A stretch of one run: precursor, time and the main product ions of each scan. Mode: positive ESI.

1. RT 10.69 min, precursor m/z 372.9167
```text
73.0958;28,
95.0852;32,
97.0885;32,
106.0777;51,
123.1075;55,
149.1232;30,
162.1302;84,
232.2026;100
```

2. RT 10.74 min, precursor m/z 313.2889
```text
91.0554;59,
93.0837;3,
121.1065;3,
133.1028;3,
135.1123;6,
145.0991;3,
149.0237;80,
149.1303;9,
159.1193;4,
161.1316;3,
163.1468;9,
173.1377;6,
189.1592;4,
201.1697;3,
203.1738;9,
205.0879;21,
217.1941;4,
239.0699;4,
296.1992;7,
313.2902;100
```

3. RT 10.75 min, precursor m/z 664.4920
```text
203.1750;4,
367.3429;5,
369.3528;100,
552.3102;6,
629.5306;41,
647.4340;4,
647.5561;9
```

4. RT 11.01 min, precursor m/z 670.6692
```text
369.3494;41,
370.3542;100,
371.3575;70
```

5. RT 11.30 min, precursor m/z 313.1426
```text
91.0551;77,
105.0302;4,
121.0315;4,
149.0224;100,
205.0873;23,
239.0677;7,
269.0349;10,
296.1888;3,
313.1454;34
```

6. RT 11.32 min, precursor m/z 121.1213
```text
61.0680;100,
79.0769;4,
103.1136;17,
121.1242;40
```

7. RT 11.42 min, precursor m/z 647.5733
```text
279.2367;1,
563.4913;1,
645.5562;1,
647.5778;100
```

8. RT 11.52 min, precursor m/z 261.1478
```text
82.9991;7,
95.0917;4,
98.9750;100,
99.9792;21,
111.0449;3,
139.9994;22,
141.0040;19,
141.0379;16,
158.9956;12,
159.0322;23,
159.9716;7,
159.9940;18,
160.0335;21,
200.0532;5,
201.0182;3,
201.0690;10,
201.1004;10,
204.1111;3,
219.0854;6,
219.1178;8,
220.0988;3,
226.1410;7,
226.1707;8,
227.1652;6,
242.9683;10,
242.9855;9,
244.1256;22,
244.1826;4
```

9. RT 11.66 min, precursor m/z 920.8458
```text
367.3355;3,
623.5764;100,
647.5866;15,
647.6339;5,
920.8410;67
```

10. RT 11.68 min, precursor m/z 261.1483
```text
98.9755;100,
99.9806;33,
102.1351;14,
105.0732;7,
114.0603;6,
140.0011;43,
141.0035;19,
141.0386;10,
141.0506;5,
142.0269;6,
149.0830;4,
156.9779;6,
158.9974;17,
159.0311;26,
159.0537;7,
159.9677;13,
159.9975;13,
160.0349;33,
173.0926;5,
177.1648;6,
178.0485;9,
178.0931;8,
200.0533;10,
200.9986;5,
201.0456;9,
201.0645;21,
201.0968;6,
202.1142;12,
208.1315;7,
220.0902;12,
226.1496;11,
226.1946;11,
242.9704;20,
243.1437;7,
244.1298;4,
244.2246;4
```

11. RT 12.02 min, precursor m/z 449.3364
```text
59.0626;100
```

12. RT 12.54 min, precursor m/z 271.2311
```text
62.9839;9,
67.0581;10,
85.0390;4,
95.0882;7,
102.0898;4,
109.1021;4,
119.0871;7,
127.0889;6,
127.9570;36,
128.0719;8,
128.9535;7,
131.0824;4,
142.0854;4,
144.9827;10,
147.1155;6,
169.9659;100,
170.0809;13,
187.1433;8,
187.9786;6,
199.1479;4,
210.9890;38,
210.9987;13,
211.0151;14,
211.1479;7,
226.9874;13,
229.1181;6,
229.1405;4,
229.1587;11,
229.9831;4,
230.0246;11,
235.2046;4,
253.1767;7,
253.2156;34,
254.1496;19,
254.2209;4,
271.2341;26
```

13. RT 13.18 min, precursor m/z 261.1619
```text
54.9873;5,
88.1146;3,
98.9749;100,
99.9789;25,
107.0720;5,
118.9715;6,
140.0009;30,
141.0090;12,
141.0393;20,
143.0565;3,
156.9793;6,
158.9966;28,
159.0322;17,
159.9119;6,
159.9982;22,
160.0331;21,
163.1465;3,
200.0681;4,
201.0130;6,
201.0330;10,
201.0618;14,
201.1016;12,
201.1204;3,
201.1576;4,
202.1225;11,
205.1177;5,
219.0808;14,
219.1200;6,
220.0563;5,
220.0987;10,
226.1934;3,
242.9742;19,
243.1217;5,
243.2190;6,
244.1164;7,
244.2112;4
```

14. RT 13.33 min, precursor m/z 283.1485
```text
96.9513;11,
102.9689;25,
114.9612;100,
139.0146;4,
154.1034;4,
162.9905;10,
163.0263;15,
171.0247;29,
181.0616;6,
196.1472;4,
223.0438;4,
223.1052;12,
224.1608;5,
227.0861;30,
241.1536;9,
265.2164;5
```

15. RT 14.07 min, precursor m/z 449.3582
```text
59.0629;100,
366.2083;8
```

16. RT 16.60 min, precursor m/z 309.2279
```text
59.0520;11,
84.0796;17,
114.0291;13,
117.0894;8,
127.0882;25,
141.0638;8,
144.9356;8,
154.0960;11,
155.0801;13,
166.0436;7,
166.0576;17,
166.1009;7,
167.0864;21,
183.0849;12,
196.1407;9,
208.1129;21,
208.1427;8,
222.1640;8,
224.1305;7,
225.0983;20,
225.1379;13,
226.1229;17,
226.1578;26,
240.1333;12,
248.9679;14,
250.0868;7,
265.0125;13,
265.2029;11,
267.1148;8,
267.1499;45,
267.1740;18,
268.0795;7,
291.1967;8,
291.9725;15,
292.1121;20,
309.2299;100
```

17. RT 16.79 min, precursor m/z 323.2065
```text
98.9764;4,
104.9919;21,
180.0745;5,
197.1301;3,
222.1329;5,
240.1363;7,
240.1705;5,
262.9818;100,
281.1620;4,
281.2004;4,
323.2072;45
```

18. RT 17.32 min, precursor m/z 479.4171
```text
88.1128;100,
89.1166;22
```

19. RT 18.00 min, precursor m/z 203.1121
```text
60.0483;9,
82.9983;100,
101.0087;65,
101.9504;8,
102.0908;18,
111.0041;4,
128.9547;5,
143.0183;12,
143.0536;76,
161.0647;8,
161.0964;4,
185.0428;4,
203.1142;33
```

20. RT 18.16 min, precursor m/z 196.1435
```text
54.9444;4,
69.9612;8,
69.9701;7,
71.9430;13,
85.0376;3,
112.0495;50,
113.9508;100,
113.9864;4,
131.9693;6,
137.0637;14,
151.0939;8,
154.0601;7,
154.0975;50,
154.1212;3,
154.9755;83,
161.0949;8,
179.0922;5,
179.1065;7,
196.1425;92
```

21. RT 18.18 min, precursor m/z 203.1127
```text
60.0450;3,
82.9996;100,
98.9803;3,
101.0082;71,
101.9559;4,
101.9757;3,
102.0912;12,
125.0196;3,
133.0791;5,
142.9699;5,
142.9898;5,
143.0191;12,
143.0546;73,
161.0646;6,
161.0945;6,
161.9639;6,
185.1089;3,
203.1128;29
```

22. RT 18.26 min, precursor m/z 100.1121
```text
53.0459;4,
55.0563;92,
58.0688;46,
59.0602;3,
71.9514;5,
83.0879;74,
100.1136;100
```

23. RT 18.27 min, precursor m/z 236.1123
```text
74.9293;4,
98.9747;8,
99.0493;7,
113.0574;4,
117.0527;4,
125.0720;4,
158.0060;10,
159.0644;100,
194.1274;3,
201.0886;4,
219.1387;5,
236.1141;72
```

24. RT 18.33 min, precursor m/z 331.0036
```text
80.9750;7,
91.0553;17,
92.0608;7,
98.9837;100,
139.0150;3,
149.0227;24,
150.0255;13,
174.9920;19,
175.0030;6,
176.9896;36,
205.0859;8,
211.0278;6,
228.8440;4,
228.9115;4,
234.8951;4,
252.9949;38,
254.9960;23,
270.9417;3,
313.2766;5,
314.1437;35,
314.1634;8,
331.0017;67
```

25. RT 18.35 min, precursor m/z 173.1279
```text
69.9634;21,
71.9399;9,
86.0634;10,
89.0302;16,
89.0363;82,
112.9188;63,
112.9778;4,
113.0611;15,
113.9482;51,
113.9618;8,
114.0349;4,
115.0659;15,
131.0818;100,
137.0534;8,
154.9326;63,
154.9734;9,
154.9822;39
```

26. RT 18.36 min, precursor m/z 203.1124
```text
60.0446;5,
82.9989;100,
101.0083;50,
101.9462;5,
101.9538;4,
102.0913;18,
102.9700;3,
111.0014;3,
125.0289;5,
127.0479;3,
128.9497;3,
142.9814;7,
143.0226;11,
143.0544;71,
145.0536;4,
161.9646;5,
168.1094;5,
186.0769;4,
203.1093;32
```

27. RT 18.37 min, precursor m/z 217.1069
```text
54.9849;8,
54.9924;4,
71.9540;8,
83.0514;5,
98.9753;100,
111.0449;10,
114.9184;17,
114.9274;5,
139.0130;3,
155.0729;10,
156.9281;9,
157.0159;46,
158.0080;5,
158.9439;11,
158.9970;4,
172.9475;4,
173.0821;5,
199.0489;4,
217.1054;34
```

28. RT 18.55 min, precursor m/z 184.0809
```text
59.0649;8,
82.9985;100,
84.0799;5,
100.0513;4,
101.0076;42,
101.1101;4,
101.1208;5,
124.0234;60,
125.1121;9,
142.0878;19,
142.1072;4,
143.0497;21
```

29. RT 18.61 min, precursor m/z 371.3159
```text
57.0726;11,
59.0506;3,
59.0661;3,
69.0679;6,
71.0908;6,
73.0510;5,
83.0456;6,
101.0593;21,
101.0811;8,
111.0422;32,
129.0528;100,
147.0617;11,
147.0701;15,
188.8870;6,
190.8797;9,
199.1168;6,
232.8833;22,
241.1829;50,
248.9451;3,
250.8871;16,
259.1860;32,
266.9893;23,
283.0936;6,
292.9466;4,
308.9588;4,
310.9796;4,
311.0216;33,
312.1350;10,
312.1574;4,
353.0403;21,
354.1629;4,
354.2161;4,
354.3329;4,
354.3821;6,
355.0580;8,
355.0783;25
```

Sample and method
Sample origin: Homo sapiens
Material: plasma
Title: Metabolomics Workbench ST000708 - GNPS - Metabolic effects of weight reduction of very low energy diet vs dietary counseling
